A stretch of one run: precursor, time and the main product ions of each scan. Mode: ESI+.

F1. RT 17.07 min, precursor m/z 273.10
• 201.05 = 12
• 202.88 = 8
• 204.05 = 4
• 207.13 = 19
• 209.20 = 2
• 211.15 = 3
• 213.12 = 55
• 213.99 = 47
• 214.97 = 4
• 217.10 = 17
• 227.03 = 22
• 229.05 = 25
• 231.24 = 3
• 237.91 = 8
• 238.98 = 11
• 240.14 = 9
• 241.22 = 10
• 244.04 = 4
• 246.10 = 2
• 253.09 = 29
• 253.99 = 12
• 255.11 = 100
• 256.11 = 15
• 256.45 = 7
• 264.10 = 2
• 270.10 = 2
• 271.30 = 43
• 273.14 = 43

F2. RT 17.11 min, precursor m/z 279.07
• 200.99 = 7
• 203.08 = 1
• 207.16 = 1
• 213.24 = 3
• 217.13 = 3
• 218.98 = 43
• 219.89 = 2
• 221.08 = 8
• 235.11 = 100
• 236.06 = 16
• 236.86 = 2
• 241.02 = 1
• 243.11 = 2
• 249.22 = 1
• 258.04 = 1
• 259.09 = 8
• 260.19 = 3
• 261.18 = 9

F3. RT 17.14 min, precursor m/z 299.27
• 200.85 = 27
• 205.04 = 4
• 207.04 = 9
• 208.06 = 21
• 209.10 = 2
• 214.84 = 10
• 225.30 = 4
• 232.86 = 13
• 239.26 = 100
• 240.22 = 19
• 243.19 = 20
• 244.27 = 20
• 252.16 = 24
• 253.20 = 2
• 256.24 = 9
• 261.17 = 24
• 262.12 = 11
• 263.36 = 12
• 265.15 = 5
• 265.74 = 53
• 266.29 = 19
• 267.63 = 13
• 268.32 = 6
• 270.14 = 37
• 279.21 = 86
• 280.20 = 2
• 281.16 = 57
• 283.12 = 10
• 284.23 = 16
• 285.63 = 5
• 288.74 = 28

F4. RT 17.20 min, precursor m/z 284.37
• 200.93 = 3
• 202.00 = 2
• 205.07 = 3
• 209.17 = 41
• 212.07 = 15
• 219.14 = 4
• 220.02 = 9
• 223.02 = 11
• 225.04 = 3
• 237.02 = 6
• 238.98 = 15
• 240.23 = 20
• 246.29 = 12
• 247.24 = 16
• 248.04 = 5
• 249.16 = 7
• 255.06 = 9
• 256.15 = 6
• 264.11 = 18
• 265.09 = 100
• 265.34 = 12
• 266.16 = 14
• 267.06 = 11
• 268.21 = 5
• 269.10 = 1
• 270.14 = 6
• 280.64 = 3
• 282.42 = 10

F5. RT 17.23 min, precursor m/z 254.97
• 200.43 = 2
• 206.58 = 5
• 209.06 = 2
• 212.22 = 2
• 217.10 = 1
• 218.13 = 4
• 219.17 = 74
• 220.13 = 11
• 221.06 = 1
• 235.15 = 5
• 237.12 = 100
• 238.20 = 7
• 241.02 = 3
• 241.64 = 1
• 244.39 = 4
• 255.00 = 1

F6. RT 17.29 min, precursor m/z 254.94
• 209.13 = 2
• 211.08 = 3
• 213.10 = 4
• 219.18 = 99
• 220.07 = 9
• 225.16 = 6
• 235.24 = 11
• 236.15 = 7
• 237.16 = 100
• 238.20 = 10
• 238.98 = 2
• 240.08 = 2

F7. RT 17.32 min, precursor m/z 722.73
• 234.92 = 30
• 279.22 = 20
• 441.42 = 19
• 705.39 = 100
• 706.34 = 33

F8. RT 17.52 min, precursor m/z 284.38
• 200.96 = 9
• 205.02 = 17
• 207.00 = 8
• 209.20 = 2
• 211.02 = 3
• 215.12 = 5
• 221.40 = 3
• 223.03 = 18
• 224.20 = 2
• 225.28 = 9
• 237.10 = 2
• 237.93 = 7
• 240.12 = 6
• 240.95 = 12
• 247.12 = 30
• 254.84 = 7
• 257.05 = 6
• 263.94 = 5
• 265.17 = 100
• 271.12 = 6
• 272.92 = 4
• 284.52 = 15

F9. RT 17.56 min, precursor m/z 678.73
• 253.02 = 7
• 265.00 = 3
• 335.15 = 12
• 379.12 = 7
• 661.39 = 100
• 662.40 = 13

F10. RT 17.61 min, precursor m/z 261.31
• 200.06 = 55
• 201.22 = 16
• 202.22 = 32
• 202.93 = 95
• 215.03 = 59
• 216.32 = 62
• 217.04 = 19
• 219.14 = 7
• 225.92 = 66
• 229.12 = 44
• 231.10 = 10
• 232.92 = 40
• 234.75 = 6
• 236.42 = 74
• 239.86 = 40
• 240.99 = 64
• 241.23 = 13
• 242.06 = 65
• 243.09 = 100
• 244.13 = 39
• 245.75 = 17
• 246.64 = 15
• 249.00 = 4
• 250.95 = 6

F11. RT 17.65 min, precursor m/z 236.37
• 201.11 = 83
• 202.26 = 3
• 206.12 = 6
• 207.25 = 2
• 208.05 = 3
• 209.09 = 100
• 216.08 = 14
• 217.15 = 90
• 218.08 = 51
• 219.07 = 33
• 220.95 = 2
• 222.05 = 4
• 225.95 = 2

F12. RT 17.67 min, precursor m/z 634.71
• 291.24 = 6
• 292.22 = 46
• 378.69 = 13
• 423.92 = 10
• 426.24 = 6
• 485.24 = 4
• 492.20 = 4
• 574.45 = 22
• 617.39 = 100
• 617.72 = 30
• 618.41 = 27
• 619.34 = 10

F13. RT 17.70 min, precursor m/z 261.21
• 200.13 = 8
• 203.20 = 45
• 204.03 = 100
• 213.02 = 6
• 215.15 = 46
• 217.02 = 22
• 218.93 = 49
• 225.11 = 20
• 230.37 = 6
• 231.20 = 38
• 232.16 = 26
• 241.00 = 66
• 242.05 = 36
• 243.07 = 70
• 247.05 = 6

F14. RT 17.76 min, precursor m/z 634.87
• 283.40 = 3
• 323.20 = 3
• 327.84 = 16
• 335.06 = 44
• 572.92 = 8
• 617.40 = 100
• 617.69 = 30
• 618.30 = 55

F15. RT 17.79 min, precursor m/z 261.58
• 202.03 = 29
• 203.18 = 58
• 216.05 = 8
• 226.83 = 8
• 232.82 = 37
• 235.15 = 20
• 241.05 = 69
• 243.07 = 100
• 244.04 = 11
• 244.65 = 4
• 246.02 = 20
• 246.67 = 3

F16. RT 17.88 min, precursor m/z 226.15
• 206.25 = 17
• 207.08 = 100
• 207.88 = 21
• 208.27 = 19
• 209.10 = 43
• 212.84 = 41
• 225.98 = 17

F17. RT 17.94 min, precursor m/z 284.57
• 215.14 = 15
• 217.82 = 11
• 222.10 = 3
• 222.97 = 13
• 225.04 = 7
• 229.06 = 16
• 231.80 = 5
• 237.44 = 5
• 239.30 = 67
• 240.23 = 7
• 241.03 = 7
• 247.16 = 53
• 248.95 = 15
• 255.13 = 16
• 257.14 = 6
• 264.16 = 33
• 265.26 = 100
• 265.69 = 11
• 266.22 = 15
• 270.04 = 5
• 271.13 = 60
• 281.66 = 10
• 282.25 = 10

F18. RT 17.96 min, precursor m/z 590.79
• 234.80 = 2
• 236.85 = 2
• 280.02 = 3
• 292.22 = 3
• 334.35 = 2
• 335.10 = 7
• 343.06 = 15
• 380.03 = 12
• 447.52 = 10
• 485.14 = 2
• 529.53 = 7
• 555.30 = 3
• 572.27 = 11
• 573.41 = 100
• 573.70 = 14
• 574.39 = 5
• 574.75 = 2
• 575.33 = 8

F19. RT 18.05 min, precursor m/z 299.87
• 201.23 = 4
• 205.02 = 14
• 207.19 = 19
• 207.92 = 6
• 215.12 = 7
• 218.12 = 4
• 219.05 = 29
• 224.54 = 5
• 237.82 = 5
• 240.05 = 47
• 243.18 = 72
• 243.43 = 8
• 244.98 = 6
• 246.25 = 8
• 253.16 = 12
• 256.48 = 7
• 259.14 = 6
• 262.37 = 22
• 263.00 = 28
• 268.12 = 9
• 269.02 = 8
• 270.09 = 28
• 271.05 = 12
• 272.27 = 4
• 275.12 = 6
• 277.04 = 5
• 278.44 = 6
• 279.24 = 100
• 281.14 = 44
• 282.01 = 8
• 282.97 = 31
• 283.26 = 5
• 284.12 = 26
• 284.88 = 7
• 297.73 = 14
• 299.84 = 21

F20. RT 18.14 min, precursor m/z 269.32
• 202.95 = 1
• 205.15 = 6
• 207.14 = 4
• 209.00 = 31
• 210.09 = 10
• 211.13 = 8
• 211.93 = 6
• 213.11 = 5
• 215.02 = 2
• 221.23 = 13
• 222.00 = 1
• 223.04 = 2
• 224.12 = 3
• 224.90 = 2
• 225.93 = 11
• 227.04 = 2
• 228.12 = 14
• 232.06 = 5
• 233.12 = 10
• 235.92 = 10
• 237.10 = 100
• 237.86 = 2
• 239.13 = 7
• 240.20 = 2
• 241.17 = 5
• 242.10 = 1
• 248.87 = 19
• 249.19 = 3
• 251.12 = 73
• 252.22 = 3
• 254.72 = 3

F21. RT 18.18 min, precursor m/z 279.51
• 201.04 = 33
• 202.03 = 6
• 203.05 = 1
• 204.36 = 7
• 204.97 = 38
• 208.15 = 1
• 217.25 = 3
• 219.00 = 100
• 220.06 = 19
• 221.10 = 12
• 221.95 = 2
• 227.92 = 2
• 233.22 = 6
• 235.12 = 3
• 240.17 = 2
• 241.17 = 9
• 242.15 = 2
• 243.11 = 12
• 247.92 = 1
• 249.17 = 5
• 251.05 = 3
• 257.15 = 1
• 259.00 = 4
• 259.56 = 3
• 261.13 = 25
• 261.43 = 7
• 262.21 = 6
• 267.12 = 2

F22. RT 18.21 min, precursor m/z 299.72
• 202.05 = 8
• 205.05 = 39
• 207.13 = 10
• 210.96 = 8
• 213.02 = 9
• 216.12 = 6
• 218.95 = 18
• 222.92 = 8
• 225.27 = 17
• 237.19 = 19
• 238.23 = 14
• 239.12 = 6
• 241.15 = 40
• 243.19 = 57
• 244.15 = 5
• 244.92 = 6
• 251.21 = 5
• 252.64 = 4
• 254.16 = 19
• 255.12 = 5
• 261.22 = 19
• 263.25 = 13
• 264.22 = 28
• 271.32 = 5
• 278.05 = 5
• 279.15 = 100
• 280.32 = 17
• 281.07 = 21
• 281.80 = 5
• 282.29 = 11
• 283.06 = 40
• 284.45 = 13
• 286.05 = 5
• 286.86 = 7
• 290.84 = 5
• 300.02 = 8

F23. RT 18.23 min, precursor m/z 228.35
• 205.45 = 7
• 208.28 = 12
• 209.14 = 57
• 211.15 = 100
• 212.04 = 11
• 216.90 = 2
• 224.75 = 13
• 225.70 = 4
• 228.00 = 3

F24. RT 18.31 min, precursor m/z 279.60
• 200.98 = 18
• 202.17 = 2
• 202.65 = 2
• 203.15 = 1
• 204.30 = 2
• 204.96 = 8
• 207.05 = 2
• 217.05 = 5
• 218.99 = 100
• 219.97 = 5
• 220.90 = 7
• 229.10 = 2
• 231.12 = 2
• 235.16 = 3
• 243.18 = 5
• 259.12 = 18
• 260.33 = 2
• 261.14 = 10
• 261.70 = 2
• 262.23 = 3
• 265.23 = 2
• 276.80 = 1
• 279.35 = 8

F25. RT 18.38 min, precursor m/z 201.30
• 201.13 = 100

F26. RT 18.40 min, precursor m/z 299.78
• 201.10 = 2
• 202.10 = 9
• 205.03 = 23
• 205.93 = 18
• 209.94 = 2
• 223.17 = 3
• 231.12 = 8
• 233.26 = 9
• 239.26 = 12
• 240.16 = 45
• 241.04 = 3
• 242.06 = 15
• 243.17 = 26
• 244.12 = 6
• 245.06 = 26
• 251.13 = 7
• 252.14 = 20
• 252.93 = 6
• 253.47 = 6
• 255.05 = 10
• 257.83 = 5
• 261.17 = 19
• 262.98 = 22
• 264.00 = 3
• 268.32 = 5
• 269.16 = 7
• 270.33 = 5
• 279.15 = 72
• 280.12 = 16
• 281.07 = 52
• 283.10 = 100
• 285.06 = 3
• 287.22 = 4
• 297.40 = 13
• 298.16 = 11
• 299.88 = 13

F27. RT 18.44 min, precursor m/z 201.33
• 201.10 = 100

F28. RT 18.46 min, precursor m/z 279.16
• 200.24 = 2
• 201.04 = 30
• 203.92 = 2
• 204.87 = 22
• 207.04 = 1
• 208.12 = 2
• 209.15 = 1
• 216.98 = 4
• 218.94 = 100
• 219.57 = 11
• 220.17 = 6
• 221.10 = 24
• 223.07 = 5
• 230.32 = 3
• 233.16 = 13
• 233.50 = 1
• 235.05 = 8
• 237.12 = 2
• 241.27 = 11
• 242.30 = 1
• 243.23 = 6
• 244.22 = 6
• 257.12 = 3
• 258.14 = 10
• 259.19 = 42
• 260.18 = 35
• 261.16 = 18
• 261.42 = 2
• 270.05 = 5
• 275.13 = 19
• 277.11 = 8

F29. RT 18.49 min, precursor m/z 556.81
• 283.24 = 6
• 284.03 = 4
• 327.18 = 14
• 353.32 = 3
• 371.15 = 100
• 372.16 = 28
• 539.13 = 54
• 539.57 = 6

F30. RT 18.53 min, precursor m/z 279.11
• 200.94 = 12
• 202.86 = 3
• 204.44 = 2
• 205.07 = 13
• 206.06 = 5
• 209.05 = 2
• 215.15 = 2
• 217.06 = 4
• 219.02 = 100
• 220.11 = 7
• 220.96 = 16
• 222.12 = 1
• 223.02 = 6
• 231.22 = 2
• 232.11 = 4
• 232.82 = 2
• 233.88 = 3
• 235.12 = 2
• 235.74 = 5
• 241.05 = 3
• 242.16 = 16
• 243.33 = 5
• 249.94 = 2
• 259.14 = 19
• 260.15 = 9
• 261.07 = 8
• 262.25 = 8
• 279.19 = 3

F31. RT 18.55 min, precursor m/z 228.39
• 200.32 = 4
• 204.91 = 69
• 206.95 = 6
• 208.02 = 7
• 208.59 = 8
• 209.19 = 100
• 211.16 = 43
• 211.96 = 6
• 216.02 = 8
• 217.75 = 3

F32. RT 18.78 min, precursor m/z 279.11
• 200.99 = 13
• 202.05 = 2
• 203.10 = 4
• 204.02 = 3
• 205.03 = 4
• 207.02 = 1
• 211.22 = 2
• 214.02 = 3
• 216.22 = 2
• 217.02 = 2
• 219.03 = 100
• 220.06 = 7
• 221.10 = 28
• 235.16 = 5
• 241.12 = 4
• 243.07 = 18
• 245.20 = 16
• 253.92 = 4
• 258.25 = 5
• 258.59 = 5
• 259.16 = 8
• 260.35 = 5
• 261.14 = 50
• 262.05 = 8
• 262.35 = 2
• 263.13 = 17
• 264.98 = 3
• 266.10 = 1

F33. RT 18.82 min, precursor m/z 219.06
• 200.04 = 38
• 201.04 = 100
• 202.12 = 52
• 203.04 = 21
• 204.15 = 7

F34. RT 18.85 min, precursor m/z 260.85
• 200.50 = 2
• 215.13 = 16
• 216.12 = 9
• 216.86 = 22
• 217.90 = 3
• 223.90 = 1
• 224.90 = 3
• 230.78 = 32
• 231.21 = 4
• 233.20 = 3
• 237.88 = 13
• 240.05 = 2
• 241.06 = 100
• 242.08 = 7
• 243.11 = 34
• 244.35 = 14
• 247.04 = 7
• 259.16 = 9

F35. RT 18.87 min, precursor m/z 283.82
• 200.08 = 10
• 201.06 = 8
• 207.05 = 13
• 209.07 = 16
• 210.26 = 7
• 211.21 = 17
• 212.56 = 3
• 217.05 = 17
• 220.03 = 3
• 221.12 = 20
• 222.06 = 7
• 223.02 = 7
• 224.02 = 16
• 229.12 = 26
• 231.05 = 11
• 232.15 = 1
• 239.06 = 8
• 240.18 = 7
• 242.14 = 3
• 246.18 = 8
• 247.12 = 64
• 248.22 = 12
• 253.95 = 2
• 263.16 = 36
• 264.11 = 26
• 265.18 = 100
• 266.22 = 3
• 271.02 = 6
• 277.72 = 6

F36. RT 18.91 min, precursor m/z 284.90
• 201.13 = 13
• 202.05 = 11
• 207.12 = 17
• 209.85 = 4
• 211.20 = 49
• 211.97 = 5
• 217.30 = 1
• 219.07 = 7
• 220.99 = 11
• 221.66 = 2
• 222.38 = 3
• 223.07 = 1
• 224.90 = 1
• 229.23 = 100
• 237.74 = 2
• 239.12 = 6
• 240.30 = 7
• 240.95 = 2
• 245.30 = 1
• 247.05 = 11
• 248.13 = 8
• 249.15 = 3
• 250.42 = 7
• 251.25 = 9
• 255.32 = 7
• 264.12 = 2
• 265.19 = 81
• 266.10 = 3
• 267.13 = 7
• 269.22 = 4
• 269.84 = 4
• 270.15 = 1

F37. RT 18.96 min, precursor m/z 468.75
• 283.13 = 100
• 284.09 = 6
• 284.44 = 1
• 285.33 = 2
• 299.72 = 1
• 362.10 = 7
• 370.63 = 3
• 449.12 = 2
• 451.24 = 89
• 452.18 = 19
• 452.52 = 2

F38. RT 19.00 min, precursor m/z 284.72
• 200.86 = 3
• 201.94 = 1
• 205.05 = 2
• 209.32 = 3
• 211.13 = 37
• 217.12 = 3
• 218.99 = 19
• 220.95 = 5
• 221.95 = 6
• 222.83 = 9
• 227.12 = 13
• 229.12 = 34
• 233.24 = 1
• 235.07 = 2
• 236.99 = 8
• 238.19 = 4
• 239.05 = 4
• 239.95 = 16
• 241.32 = 8
• 242.94 = 2
• 247.16 = 31
• 249.16 = 6
• 251.95 = 3
• 252.47 = 2
• 256.14 = 12
• 257.19 = 4
• 263.20 = 9
• 264.12 = 15
• 265.11 = 100
• 266.19 = 25
• 266.95 = 26
• 267.32 = 4
• 268.36 = 5

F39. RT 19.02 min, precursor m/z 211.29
• 201.17 = 100

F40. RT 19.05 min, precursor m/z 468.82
• 220.98 = 4
• 239.30 = 1
• 282.01 = 5
• 283.16 = 62
• 284.21 = 5
• 285.16 = 4
• 359.13 = 2
• 362.13 = 27
• 364.24 = 1
• 370.66 = 27
• 371.02 = 2
• 375.26 = 4
• 381.57 = 10
• 449.22 = 2
• 451.26 = 100
• 452.16 = 40
• 452.52 = 6
• 453.40 = 2

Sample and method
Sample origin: Glutamicibacter arilaitensis
Acquired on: impact
Treatment: untreated (no desferrioxamine)
Setting: large scale culture
Strain: JB182
Medium: 10% liquid cheese curd medium
Dataset: fractionated extractions JB182 qTOF Fractions D E F
MassIVE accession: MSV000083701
